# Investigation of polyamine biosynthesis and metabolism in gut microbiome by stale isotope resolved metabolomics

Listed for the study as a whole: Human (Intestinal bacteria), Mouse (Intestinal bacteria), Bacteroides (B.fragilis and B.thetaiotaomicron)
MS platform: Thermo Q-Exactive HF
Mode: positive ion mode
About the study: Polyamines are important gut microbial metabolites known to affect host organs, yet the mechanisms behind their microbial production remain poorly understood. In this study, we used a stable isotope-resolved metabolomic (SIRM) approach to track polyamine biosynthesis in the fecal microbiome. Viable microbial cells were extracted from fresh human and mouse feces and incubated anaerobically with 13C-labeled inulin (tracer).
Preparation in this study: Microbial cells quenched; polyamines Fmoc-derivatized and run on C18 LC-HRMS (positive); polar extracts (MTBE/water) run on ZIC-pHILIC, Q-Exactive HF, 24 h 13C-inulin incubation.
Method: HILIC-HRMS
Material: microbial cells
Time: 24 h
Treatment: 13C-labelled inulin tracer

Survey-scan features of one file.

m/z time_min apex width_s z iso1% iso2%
190.0124 6.88 1.6e5 11 - - -
388.1272 6.89 1.4e5 11 - - -
74.0608 6.90 1.6e6 2 - - -
116.0664 6.92 8.6e5 6 - - -
194.0484 6.92 1.7e5 8 - - -
168.0791 6.92 2.9e5 10 1 17 -
74.0971 6.94 1.7e6 10 - - -
166.0722 6.94 1.4e6 12 - - -
71.0692 6.94 3.7e5 2 - - -
74.0971 6.98 2.1e6 8 - - -
189.1232 6.98 1.9e6 22 1 15 -
133.0858 6.98 1.8e6 2 1 5 -
136.0214 6.98 1.7e6 10 - - -
130.0498 6.98 1.4e6 9 - - -
231.1336 6.98 1.2e6 11 - - -
191.1299 6.98 1.2e6 25 1 10 -
101.0600 6.98 9.1e5 2 1 4 -
194.1174 6.98 5.0e5 11 - - -
145.1221 6.98 4.3e5 14 - - -
239.2244 6.98 3.4e5 12 - - -
99.0808 6.98 2.8e5 4 - - -
83.0609 6.98 2.2e5 4 - - -
121.0875 6.98 2.2e5 3 - - -
86.0605 6.98 1.9e5 2 - - -
129.0909 6.98 1.9e5 9 - - -
279.2720 6.98 1.9e5 3 - - -
210.1697 6.98 1.7e5 5 - - -
115.0757 6.98 1.6e5 4 - - -
128.0704 6.98 1.6e5 2 - - -
151.0963 6.98 1.6e5 2 - - -
354.2017 6.98 1.6e5 10 - - -
125.0960 6.98 1.5e5 2 - - -
119.1064 6.98 1.5e5 2 - - -
112.0872 6.98 1.5e5 2 - - -
84.0813 6.98 1.4e5 4 - - -
247.2264 6.98 1.3e5 5 - - -
138.0523 6.98 1.3e5 2 - - -
119.0804 6.98 2.2e5 3 - - -
293.2876 6.98 1.6e5 3 - - -
103.1251 6.98 1.4e5 2 - - -
147.1014 6.98 1.4e5 2 - - -
116.0372 7.01 5.9e5 3 - - -
116.0786 7.01 2.5e5 9 - - -
328.1611 7.01 1.4e5 8 - - -
116.0797 7.02 2.1e5 6 - - -
116.1050 7.02 4.3e5 3 - - -
116.0757 7.04 1.1e6 1 - - -
116.0770 7.04 5.9e5 2 - - -
116.0618 7.04 2.1e5 2 - - -
116.0672 7.06 1.1e6 3 - - -
388.2549 7.06 1.3e5 5 - - -
136.0756 7.06 1.9e6 9 1 9 -
327.1579 7.06 7.8e5 28 - - -
188.0350 7.06 2.8e5 12 - - -
80.0501 7.08 1.8e6 3 - - -
130.0498 7.08 1.2e6 6 - - -
116.0376 7.08 6.1e5 9 - - -
147.0439 7.08 2.4e5 5 - - -
116.0741 7.08 1.2e6 1 - - -
516.2283 7.08 4.7e5 11 - - -
388.1271 7.11 1.3e5 5 - - -
74.0971 7.12 2.2e6 7 - - -
73.0655 7.12 2.0e6 13 - - -
161.1364 7.12 1.7e6 3 - - -
133.0858 7.12 1.4e6 12 1 6 -
118.0748 7.12 1.4e6 12 - - -
117.0677 7.12 1.1e6 1 1 5 -
139.1116 7.12 1.0e6 41 1 8 -
116.1038 7.12 9.5e5 9 - - -
88.0762 7.12 8.3e5 2 - - -
118.0773 7.12 8.1e5 15 - - -
149.9774 7.12 6.9e5 6 - - -
153.1272 7.12 6.7e5 20 1 10 -
193.1433 7.12 6.4e5 16 - - -
143.0814 7.12 6.4e5 16 - - -
134.0447 7.12 5.7e5 14 - - -
116.0387 7.12 5.1e5 4 - - -
123.0441 7.12 4.5e5 9 - - -
194.0444 7.12 4.4e5 13 - - -
130.1590 7.12 4.1e5 8 - - -
135.1014 7.12 3.7e5 1 - - -
116.0362 7.12 3.6e5 3 - - -
308.2426 7.12 3.4e5 1 - - -
262.2453 7.12 3.3e5 6 - - -
117.0768 7.12 3.2e5 3 - - -
113.1076 7.12 2.8e5 1 - - -
120.0839 7.12 2.6e5 11 - - -
119.0805 7.12 2.4e5 9 - - -
151.9744 7.12 2.2e5 7 - - -
134.0600 7.12 2.1e5 5 - - -
144.1018 7.12 2.1e5 2 - - -
137.0596 7.12 2.1e5 4 - - -
187.1262 7.12 2.0e5 1 - - -
394.2219 7.12 2.0e5 11 1 22 -
149.0447 7.12 2.0e5 2 - - -
157.1222 7.12 2.0e5 1 - - -
151.0704 7.12 1.7e5 1 - - -
372.1008 7.12 1.7e5 4 - - -
119.0493 7.12 1.7e5 6 - - -
174.1600 7.12 1.7e5 7 - - -
151.0963 7.12 1.5e5 4 - - -
59.0500 7.12 1.5e5 2 - - -
190.1435 7.12 1.5e5 2 - - -
128.0705 7.12 1.5e5 3 - - -
109.0762 7.12 1.4e5 1 - - -
95.0608 7.12 1.4e5 2 - - -
223.0633 7.12 1.3e5 2 - - -
142.0861 7.12 1.3e5 1 - - -
127.0753 7.12 1.3e5 5 - - -
582.2384 7.12 2.2e5 3 - - -
582.3240 7.12 1.9e5 9 - - -
165.0545 7.14 1.1e6 7 - - -
117.0677 7.15 4.3e5 4 - - -
116.0674 7.16 7.6e5 5 - - -
168.1598 7.18 2.2e5 6 - - -
130.0498 7.19 9.5e5 3 - - -
264.2099 7.20 1.6e5 15 - - -
130.0498 7.21 1.2e6 4 - - -
294.1809 7.21 4.6e5 14 1 16 -
160.1260 7.23 1.8e5 3 - - -
265.2133 7.23 1.6e5 16 - - -
160.1262 7.26 2.1e5 5 - - -
103.1314 7.27 1.9e6 1 - - -
152.0565 7.27 4.5e5 13 - - -
134.0810 7.27 2.8e5 9 - - -
158.0923 7.28 1.4e6 13 - - -
284.0986 7.28 8.6e5 11 1 11 -
143.0702 7.28 3.5e5 26 - - -
180.1243 7.28 3.5e5 15 - - -
160.1261 7.28 3.1e5 9 - - -
306.1591 7.28 2.4e5 7 - - -
134.0632 7.28 1.3e5 8 - - -
103.1314 7.31 2.2e6 3 1 3 -
74.0971 7.31 2.0e6 22 - - -
88.1126 7.31 5.9e5 20 - - -
134.0811 7.31 1.8e5 4 - - -
112.0872 7.31 1.5e5 18 - - -
152.0737 7.31 7.1e5 29 - - -
149.0637 7.31 6.1e5 28 - - -
178.1176 7.31 3.7e5 25 - - -
162.1368 7.31 1.7e5 7 - - -
418.1914 7.32 1.9e6 24 - - -
317.2179 7.32 7.0e5 15 1 14 13
383.1543 7.32 5.1e5 24 1 18 -
401.1649 7.32 1.7e5 19 - - -
133.0859 7.33 1.2e6 4 - - -
130.0499 7.34 1.4e6 7 - - -
179.1210 7.34 6.0e5 27 - - -
147.0221 7.35 7.8e5 16 - - -
150.0670 7.35 7.4e5 40 - - -
190.1072 7.35 4.4e5 33 - - -
160.1275 7.35 3.2e5 5 - - -
419.1949 7.35 3.0e5 24 1 22 -
153.0770 7.35 2.9e5 17 - - -
230.1133 7.35 2.3e5 21 - - -
163.1155 7.35 2.3e5 15 - - -
163.0534 7.35 2.1e5 8 - - -
151.0704 7.35 1.7e5 29 - - -
147.0762 7.35 1.4e5 6 - - -
238.1282 7.35 1.3e5 7 - - -
388.1270 7.35 1.4e5 5 - - -
70.0658 7.36 2.9e5 1 - - -
160.1425 7.39 1.3e5 5 - - -
176.1280 7.39 1.4e5 15 - - -
199.1314 7.39 1.3e5 6 - - -
133.0859 7.40 1.1e6 5 - - -
147.1208 7.40 7.9e5 11 - - -
88.0762 7.40 6.0e5 19 - - -
70.0658 7.40 3.6e5 2 - - -
160.1260 7.40 3.4e5 2 - - -
290.2093 7.40 3.0e5 17 - - -
221.1017 7.40 2.8e5 21 - - -
102.1246 7.40 2.7e5 3 - - -
203.0912 7.40 2.3e5 26 - - -
136.0214 7.41 1.8e6 13 - - -
130.0498 7.41 1.6e6 2 - - -
139.1116 7.41 6.8e5 10 - - -
148.0425 7.41 2.7e5 2 - - -
423.1467 7.43 1.4e6 24 - - -
322.1869 7.43 4.6e5 15 1 15 12
160.1385 7.43 3.8e5 14 - - -
342.1390 7.43 3.2e5 12 1 15 -
439.1207 7.43 2.8e5 13 - - -
148.0425 7.43 2.5e5 2 - - -
548.2180 7.43 2.0e5 20 - - -
166.0531 7.45 1.0e6 5 - - -
146.1650 7.46 3.5e5 22 - - -
424.1501 7.46 2.0e5 34 - - -
347.0943 7.47 1.4e5 13 - - -
234.1082 7.47 1.6e5 32 - - -
634.2344 7.47 1.3e5 11 - - -
347.2285 7.49 5.0e5 19 - - -
375.2341 7.49 2.6e5 13 - - -
136.0215 7.49 1.6e6 6 - - -
130.0498 7.49 1.4e6 2 - - -
168.1598 7.49 1.1e6 12 - - -
118.0864 7.49 6.5e5 4 - - -
256.0812 7.49 5.9e5 14 1 23 -
261.0980 7.49 2.5e5 10 - - -
167.1565 7.49 1.5e5 14 - - -
132.0565 7.49 1.4e5 9 - - -
133.0859 7.50 7.7e5 3 - - -
374.2393 7.52 1.8e5 27 - - -
130.0498 7.52 1.0e6 3 - - -
146.1650 7.53 3.4e5 4 - - -
176.0915 7.53 1.9e5 23 - - -
136.0214 7.55 1.3e6 1 - - -
130.0498 7.57 1.2e6 3 - - -
124.0393 7.57 2.7e5 15 - - -
161.1389 7.57 1.4e5 5 - - -
136.0214 7.57 1.7e6 3 - - -
147.1208 7.57 1.1e6 12 - - -
148.0425 7.57 3.9e5 11 - - -
160.1263 7.57 3.0e5 5 - - -
160.1276 7.57 2.1e5 3 - - -
163.1155 7.57 1.4e5 3 - - -
133.0858 7.58 1.3e6 6 - - -
104.0708 7.59 2.0e6 1 - - -
73.0655 7.59 2.0e6 4 1 5 -
60.0452 7.59 9.1e5 33 - - -
134.0447 7.59 7.3e5 46 1 6 8
88.1126 7.59 7.3e5 46 - - -
88.0762 7.59 6.7e5 2 - - -
137.0548 7.59 5.1e5 58 - - -
116.1071 7.59 1.6e5 3 - - -
112.0759 7.59 1.3e5 18 - - -
176.1109 7.61 4.0e5 20 - - -
181.1277 7.61 3.6e5 27 1 23 -
103.1250 7.61 1.3e5 6 - - -
197.0894 7.62 1.3e5 17 - - -
136.0214 7.63 1.5e6 2 - - -
133.0859 7.64 9.2e5 1 1 9 -
104.0708 7.67 2.1e6 1 1 5 3
136.0214 7.67 1.8e6 2 - - -
133.0859 7.67 1.1e6 2 - - -
74.0971 7.68 2.0e6 10 - - -
246.1809 7.68 1.6e6 13 1 13 -
130.0499 7.68 1.2e6 14 - - -
118.0864 7.68 9.7e5 2 1 7 -
274.1870 7.68 6.5e5 14 - - -
152.0737 7.68 5.6e5 6 - - -
88.0762 7.68 5.4e5 14 - - -
386.2392 7.68 4.9e5 12 1 18 -
186.1851 7.68 4.1e5 20 1 14 -
239.1386 7.68 3.8e5 88 1 17 -
241.0308 7.68 3.0e5 81 - - -
150.1123 7.68 2.5e5 10 - - -
70.0658 7.68 2.5e5 12 - - -
316.1870 7.68 2.3e5 16 2 38 -
231.1448 7.68 2.1e5 14 - - -
172.1160 7.68 1.4e5 52 - - -
234.1549 7.68 1.3e5 12 - - -
257.9919 7.68 1.3e5 13 - - -
233.1516 7.68 2.0e5 15 - - -
136.0215 7.70 1.3e6 5 - - -
104.0709 7.71 1.5e6 4 - - -
102.1246 7.71 2.3e5 5 - - -
104.0709 7.76 1.8e6 2 - - -
120.0656 7.76 4.9e5 8 - - -
136.0215 7.77 1.3e6 1 - - -
118.0864 7.77 6.5e5 7 - - -
152.0737 7.77 3.4e5 20 - - -
333.1685 7.78 2.8e5 13 - - -
123.0845 7.78 2.5e5 12 - - -
136.0215 7.80 1.4e6 2 - - -
104.0709 7.80 1.4e6 2 - - -
203.1389 7.80 6.2e5 17 1 16 -
206.1490 7.82 3.1e5 17 - - -
104.0709 7.84 1.3e6 2 - - -
136.0215 7.84 1.3e6 2 - - -
205.1456 7.84 5.3e5 24 - - -
150.0670 7.84 3.6e5 11 - - -
250.0506 7.84 2.7e5 41 - - -
246.1081 7.84 2.0e5 24 - - -
101.0601 7.86 5.4e5 7 - - -
88.0762 7.86 4.4e5 2 - - -
168.0766 7.92 7.1e5 31 1 9 -
102.0553 7.92 4.1e5 6 - - -
74.0971 7.95 1.7e6 10 - - -
104.0709 7.95 1.2e6 2 - - -
118.0864 7.95 6.8e5 10 - - -
88.0762 7.95 4.2e5 10 - - -
136.0215 7.98 1.4e6 10 - - -
234.0767 7.98 7.1e5 56 1 10 -
102.0553 7.98 6.3e5 4 - - -
306.1591 7.98 3.3e5 12 - - -
278.1530 7.98 2.5e5 15 - - -
247.1285 7.98 2.1e5 23 - - -
134.0811 7.98 1.5e5 21 - - -
181.0606 7.98 1.5e5 10 - - -
471.2923 7.99 1.9e5 13 1 26 -
104.0709 7.99 1.1e6 4 - - -
74.0971 8.00 1.8e6 2 - - -
73.0655 8.00 2.0e6 22 - - -
102.0553 8.00 7.7e5 2 - - -
101.0601 8.00 7.0e5 20 1 6 -
136.0215 8.04 1.4e6 3 - - -
104.0709 8.04 9.8e5 1 - - -
104.0709 8.06 1.5e6 3 - - -
133.0859 8.06 1.1e6 4 - - -
118.0864 8.06 9.2e5 6 - - -
152.0737 8.06 2.7e5 2 - - -
72.0815 8.06 2.6e5 54 - - -
183.0863 8.06 1.4e5 10 - - -
150.0670 8.08 2.9e5 6 - - -
103.1250 8.08 1.3e5 18 - - -
90.0918 8.09 4.2e5 14 - - -
136.0214 8.10 1.5e6 7 - - -
361.2188 8.10 1.4e6 13 1 14 -
205.0681 8.10 6.5e5 12 1 6 -
241.1291 8.10 2.8e5 21 1 12 -
389.2389 8.10 1.9e5 18 - - -
73.0655 8.10 2.0e6 14 - - -
133.0859 8.10 1.4e6 4 - - -
104.0708 8.13 1.1e6 2 - - -
74.0971 8.15 1.5e6 4 - - -
130.0498 8.16 8.1e5 11 - - -
150.0670 8.16 3.1e5 2 - - -
432.2560 8.16 2.2e5 12 - - -
118.0864 8.19 7.1e5 4 - - -
136.0215 8.19 1.9e6 6 - - -
104.0709 8.19 1.5e6 4 - - -
146.0811 8.19 2.3e5 18 - - -
74.0971 8.20 2.0e6 6 - - -
462.2375 8.20 3.8e5 15 1 21 -
315.2023 8.20 3.3e5 11 - - -
374.2393 8.20 1.7e5 19 - - -
333.2128 8.20 1.4e5 15 - - -
402.2454 8.20 1.4e5 15 - - -
303.2023 8.20 1.4e5 17 - - -
104.0709 8.22 9.5e5 2 - - -
250.1943 8.23 1.8e5 12 - - -
332.0750 8.23 1.6e5 17 - - -
152.0737 8.27 4.1e5 12 - - -
247.1841 8.27 3.5e5 15 - - -
176.0915 8.27 2.0e5 13 - - -
212.0844 8.27 1.3e5 32 - - -
104.0709 8.28 1.6e6 4 - - -
136.0215 8.28 1.4e6 6 - - -
133.0859 8.28 1.4e6 10 - - -
116.0707 8.28 7.2e5 4 - - -
101.0601 8.28 6.9e5 4 - - -
90.0554 8.28 4.3e5 2 - - -
103.1250 8.28 1.5e5 3 - - -
276.1941 8.30 1.4e5 16 - - -
80.0501 8.36 2.0e6 3 - - -
74.0971 8.36 1.8e6 5 - - -
101.0601 8.36 6.5e5 5 - - -
133.0859 8.40 1.5e6 2 1 7 -
118.0864 8.40 1.1e6 5 - - -
88.0762 8.40 7.9e5 16 - - -
116.0707 8.40 7.1e5 20 - - -
89.1078 8.40 1.4e5 17 - - -
130.0498 8.40 1.1e6 8 - - -
104.0708 8.41 1.9e6 3 - - -
136.0214 8.41 1.6e6 5 - - -
60.0452 8.41 9.5e5 12 - - -
101.0601 8.41 7.6e5 8 1 6 -
72.0815 8.41 2.6e5 21 - - -
103.1250 8.41 2.3e5 7 - - -
112.0871 8.41 1.6e5 16 - - -
130.1590 8.41 1.6e5 15 - - -
74.0971 8.48 1.4e6 2 - - -
130.0498 8.48 1.5e6 2 - - -
118.0864 8.48 8.1e5 2 - - -
233.1064 8.48 4.1e5 13 1 11 -
156.0699 8.48 1.9e5 11 - - -
214.0989 8.48 1.4e5 77 - - -
133.0859 8.49 1.1e6 4 - - -
74.0971 8.50 1.7e6 5 - - -
118.0864 8.51 6.4e5 1 - - -
130.0498 8.53 1.9e6 2 - - -
92.0620 8.53 1.9e5 3 - - -
152.0737 8.56 7.8e5 10 - - -
178.0585 8.56 3.2e5 18 - - -
92.0620 8.56 2.3e5 2 - - -
372.1007 8.56 1.9e5 6 - - -
215.1638 8.56 1.6e5 11 - - -
252.1438 8.56 1.5e5 7 - - -
258.9838 8.56 1.4e5 5 - - -
245.1129 8.56 1.3e5 11 - - -
80.0501 8.57 2.1e6 2 - - -
136.0214 8.57 1.9e6 13 - - -
174.0872 8.57 1.7e6 7 - - -
258.1098 8.57 1.7e6 10 - - -
111.0555 8.57 1.4e6 23 - - -
110.0715 8.57 1.2e6 11 1 8 4
251.1850 8.57 1.1e6 6 1 13 -
391.2837 8.57 1.0e6 7 1 29 -
118.0864 8.57 8.3e5 7 - - -
146.1650 8.57 8.2e5 57 1 15 -
131.0451 8.57 7.7e5 5 - - -
148.1717 8.57 7.2e5 23 1 14 -
191.0774 8.57 6.4e5 8 - - -
146.0269 8.57 6.1e5 12 - - -
174.0508 8.57 4.5e5 8 - - -
470.1748 8.57 4.5e5 21 1 31 -
439.2294 8.57 4.1e5 14 1 20 -
157.0737 8.57 4.0e5 17 1 9 10
213.0592 8.57 3.8e5 5 - - -
